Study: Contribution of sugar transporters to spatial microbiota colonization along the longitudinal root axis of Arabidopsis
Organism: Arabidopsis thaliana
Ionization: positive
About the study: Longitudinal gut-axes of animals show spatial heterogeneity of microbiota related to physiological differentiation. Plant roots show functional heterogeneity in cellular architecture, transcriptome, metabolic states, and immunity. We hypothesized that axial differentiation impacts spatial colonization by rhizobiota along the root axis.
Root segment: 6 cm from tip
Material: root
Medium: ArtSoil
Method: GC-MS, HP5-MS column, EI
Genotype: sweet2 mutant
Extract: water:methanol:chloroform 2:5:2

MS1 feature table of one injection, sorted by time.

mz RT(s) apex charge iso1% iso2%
113.1 368 8.5e3 - - -
99.1 368 5.2e3 - - -
83.0 368 2.6e3 - - -
170.1 368 1.8e3 - - -
174.1 369 9.1e3 - - -
66.9 369 2.6e3 - - -
112.1 370 4.6e3 - - -
124.0 370 1.7e3 - - -
193.0 370 9.3e3 1 16 11
189.0 370 8.2e3 - - -
176.9 370 5.2e3 1 21 28
140.0 370 4.7e3 - - -
265.0 370 4.5e3 - - -
205.0 370 3.3e3 - - -
211.0 370 2.6e3 1 15 -
248.9 370 2.3e3 1 27 -
175.0 370 2.0e3 - - -
164.9 370 1.5e3 - - -
160.9 370 1.5e3 - - -
266.0 370 1.4e3 - - -
140.9 370 1.3e3 - - -
175.9 370 1.1e3 - - -
247.0 370 7.3e3 1 29 -
263.0 370 6.1e3 1 27 -
187.1 370 4.0e3 1 18 -
96.0 370 3.4e3 - - -
162.9 370 2.0e3 - - -
185.0 370 6.5e3 - - -
145.0 370 3.5e3 - - -
104.0 370 3.1e3 - - -
203.0 370 2.2e3 - - -
256.0 370 1.9e3 - - -
114.0 370 1.8e3 - - -
84.1 372 3.6e3 - - -
99.0 372 2.2e3 - - -
112.1 372 2.0e3 - - -
100.0 372 5.0e3 - - -
101.0 373 8.2e3 - - -
102.0 373 7.3e3 - - -
129.0 373 5.0e3 - - -
115.0 373 4.8e3 - - -
88.9 373 4.8e3 - - -
61.0 373 4.6e3 - - -
203.0 373 3.3e3 1 22 -
94.0 373 1.7e3 - - -
175.0 373 3.2e3 - - -
174.1 376 8.3e3 1 16 -
285.0 376 1.4e3 - - -
221.0 377 4.5e3 - - -
251.0 377 2.4e3 1 22 -
222.0 377 1.3e3 - - -
197.1 377 2.4e3 - - -
145.0 378 1.7e3 - - -
129.0 378 3.8e3 - - -
83.0 378 2.2e3 - - -
164.9 379 1.8e3 - - -
105.0 380 5.7e3 - - -
120.0 380 2.1e3 - - -
192.0 381 1.2e3 - - -
161.1 382 6.0e3 1 19 14
95.0 382 1.6e3 - - -
81.0 382 4.1e3 - - -
208.0 383 1.7e3 - - -
157.0 383 1.3e3 - - -
193.0 383 1.9e3 1 20 14
237.0 383 1.4e3 - - -
281.0 383 2.8e3 1 24 22
209.0 383 1.4e3 1 25 -
124.0 384 1.8e3 - - -
123.0 384 1.1e3 - - -
173.1 386 4.1e3 1 20 12
129.0 387 3.0e3 - - -
66.9 387 2.7e3 - - -
117.0 387 7.5e3 - - -
145.0 387 6.9e3 - - -
160.1 387 5.7e3 1 21 -
98.1 387 4.9e3 - - -
143.0 387 4.6e3 - - -
83.0 387 3.9e3 - - -
144.0 387 3.8e3 - - -
99.0 387 1.9e3 - - -
159.1 387 1.6e3 - - -
65.0 387 1.3e3 - - -
154.0 390 2.4e3 - - -
66.9 390 2.0e3 - - -
170.0 391 8.1e3 1 13 7
120.0 391 2.7e3 - - -
144.0 391 1.3e3 - - -
288.0 391 1.3e3 - - -
217.0 391 3.6e3 1 22 13
102.0 391 2.8e3 - - -
228.0 391 1.1e3 - - -
200.0 394 1.2e3 - - -
173.0 394 1.2e3 - - -
67.9 394 1.4e3 - - -
129.0 397 9.5e3 - - -
161.0 397 1.4e3 - - -
198.0 397 1.4e3 - - -
115.0 397 7.8e3 - - -
109.1 397 5.6e3 - - -
